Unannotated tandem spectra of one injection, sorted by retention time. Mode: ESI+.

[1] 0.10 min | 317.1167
59.0615	2
98.9762	8
214.9519	4
216.9469	4
256.9628	72
257.0102	3
257.9634	4
258.2481	3
258.8857	2
282.1654	6
282.2660	3
298.9552	8
300.2608	5
317.1142	100

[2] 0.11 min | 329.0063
59.0638	7
98.9839	76
174.9914	37
176.9878	19
183.0628	4
251.0023	20
252.9965	39
294.2165	10
311.1692	3
311.2489	3
312.1781	13
312.2892	6
312.3205	3
329.0051	100

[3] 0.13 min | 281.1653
98.9745	2
121.0295	4
122.0319	3
123.0306	3
149.0226	53
150.0253	83
151.0274	100
158.9958	1
198.0901	1
205.0850	4
206.0927	8
207.0902	19
220.8848	2
281.1628	28

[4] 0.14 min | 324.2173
101.0616	1
149.0226	63
201.0462	1
205.0839	28
238.9097	1
246.1752	1
279.0960	8
279.1588	58
282.9752	1
289.1989	1
307.1871	3
307.2556	2
307.2727	1
324.2148	100

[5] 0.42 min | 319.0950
94.9296	1
136.9396	24
137.9428	1
138.9380	42
218.9425	12
220.9046	1
220.9414	24
234.9195	1
236.9147	14
237.0148	1
274.9077	2
301.1460	1
319.0966	100

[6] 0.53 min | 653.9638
89.0618	2
133.0869	2
145.1219	2
147.1026	2
159.1388	2
177.1167	1
191.1283	2
205.1430	1
644.9593	1
645.4430	5
645.4681	2
648.4301	2
651.8705	2
653.9598	100

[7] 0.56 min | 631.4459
59.0515	1
89.0612	1
133.0855	2
145.1228	1
147.1010	1
159.1374	2
177.1123	1
189.1477	1
191.1273	2
203.1617	1
437.1899	2
453.1710	2
622.9337	7
631.4459	100

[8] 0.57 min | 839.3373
425.1344	33
453.1653	100
839.3348	14

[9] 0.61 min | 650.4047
119.0853	3
135.0796	1
203.1399	1
219.1737	48
281.1353	1
415.2086	14
432.2398	1
648.3294	1
650.4030	100

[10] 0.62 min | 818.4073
105.0705	1
119.0855	10
135.0796	3
267.1206	2
281.1371	6
295.1180	1
387.1780	29
397.1987	1
404.2045	18
415.2094	100
432.2360	55
818.4070	33

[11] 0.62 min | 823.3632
409.1588	24
437.1911	100
453.1651	1
823.3606	37

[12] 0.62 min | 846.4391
119.0856	15
133.0646	1
135.0805	7
147.0652	1
277.1056	1
281.1374	17
295.1169	5
397.1988	6
413.8918	3
415.2091	100
430.8672	1
432.2356	65
846.4368	23

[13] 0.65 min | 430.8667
119.0840	6
120.0910	4
129.0522	4
133.0650	100
151.0752	6
279.1230	22
297.1333	90
367.3088	4
395.2855	5
395.3018	4
413.2904	11
413.3075	10
414.2068	12
415.2088	21

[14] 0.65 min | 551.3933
89.0593	4
101.0963	2
133.0862	4
145.1223	4
147.1010	2
159.1371	3
189.1491	3
191.1284	2
203.1626	2
235.1572	2
453.1640	24
542.8787	17
543.3918	3
551.3904	100

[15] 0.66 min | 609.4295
89.0606	2
133.0871	2
145.1216	3
147.1015	2
159.1356	3
177.1096	2
189.1498	2
191.1293	1
203.1622	1
205.1478	1
600.9201	10
601.4188	2
607.4814	3
609.4335	100

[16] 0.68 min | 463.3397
59.0501	4
89.0617	6
119.0828	3
133.0871	8
147.1060	3
159.1395	7
203.1633	5
407.3094	3
418.2196	13
445.3252	4
445.3453	4
454.8286	36
455.3291	5
463.3357	100

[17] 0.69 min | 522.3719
59.0525	2
89.0603	3
133.0856	4
145.1241	3
159.1402	3
177.1145	2
203.1660	2
437.1848	3
460.1756	2
487.3419	3
513.8563	17
514.3548	3
520.7109	2
522.3663	100

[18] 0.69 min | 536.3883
59.0516	2
89.0611	3
133.0863	3
145.1196	3
147.1005	2
159.1367	3
438.1908	3
453.1746	3
454.1677	31
483.3141	2
519.1768	2
527.8708	19
528.3735	4
536.3839	100

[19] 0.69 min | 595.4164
89.0612	2
133.0864	3
145.1216	2
159.1358	2
177.1112	3
189.1472	2
191.1264	1
203.1606	2
401.0853	2
437.1882	2
535.1576	36
578.1348	2
586.9026	7
595.4152	100

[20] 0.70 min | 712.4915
89.0602	1
133.0861	2
145.1233	1
147.1027	1
159.1366	2
189.1517	1
191.1234	1
203.1629	1
379.2715	1
415.2113	2
417.2135	1
703.9775	2
710.2155	1
712.4900	100

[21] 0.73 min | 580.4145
89.0608	2
101.0978	1
133.0859	3
145.1227	4
147.1009	2
159.1375	2
177.1114	1
189.1494	2
191.1275	2
203.1640	3
301.1393	1
571.9004	14
572.3975	2
580.4103	100

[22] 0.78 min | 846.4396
119.0862	9
135.0808	3
281.1382	8
295.1172	2
397.1994	2
413.8941	1
415.2101	100
432.2371	29
846.4393	14

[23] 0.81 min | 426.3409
59.0522	7
103.0769	2
115.1135	6
159.1376	11
161.1159	2
173.1542	7
217.1804	8
219.1591	3
223.1692	2
231.1965	2
275.2196	2
283.1727	2
409.3120	74
426.3407	100

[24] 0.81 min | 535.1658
401.0884	1
403.3519	1
437.1733	3
437.1932	7
453.1654	100
475.1477	19
499.3753	2
517.3789	3
517.4008	1
533.6639	1
535.1664	46

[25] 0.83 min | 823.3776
407.1780	2
408.1889	1
409.1686	27
437.1920	100
438.1966	2
439.1973	1
453.1714	2
455.1718	2
823.3726	65

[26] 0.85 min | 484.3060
59.0523	6
88.1138	29
115.1118	6
159.1403	10
173.1533	9
217.1801	12
389.3411	10
395.3325	4
403.3591	28
413.3380	27
431.3510	50
449.3619	39
467.3600	100
484.3033	84

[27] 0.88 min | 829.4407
119.0863	15
263.1280	12
264.1333	11
397.2016	69
398.2036	62
414.2276	71
415.2275	100
416.2095	15
432.2402	13
433.2397	7
437.1918	16
820.5550	9
821.0825	7
829.4496	65

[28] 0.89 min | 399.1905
83.0493	3
119.0848	24
120.0917	4
175.0168	6
227.0458	9
235.1512	4
279.1217	3
283.1126	4
287.0648	14
317.1146	4
338.9730	8
343.1328	100
343.1720	4
381.3194	5

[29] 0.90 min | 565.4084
59.0513	2
89.0616	3
131.1061	2
133.0840	2
145.1219	3
147.1012	2
159.1373	4
189.1462	2
191.1264	2
203.1664	2
505.3164	2
556.8958	18
563.6096	2
565.4086	100

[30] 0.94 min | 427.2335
59.0628	18
119.0862	11
159.1377	3
173.1418	3
284.1785	2
301.1484	3
391.3118	2
391.3344	3
409.3344	11
410.2896	4
410.3205	13
418.3129	5
418.8204	4
427.2287	100

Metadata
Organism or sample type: Homo sapiens
Sample: material: serum; treatment: subcutaneous leptin; clinical group: fatty liver disease (NAFLD); time: baseline; method: positive mode QTOF
Data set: Metabolomics Workbench ST000677 - GNPS - Nonalcoholic steatohepatitis (NASH) changes with S.Q. Leptin administrations
Accession: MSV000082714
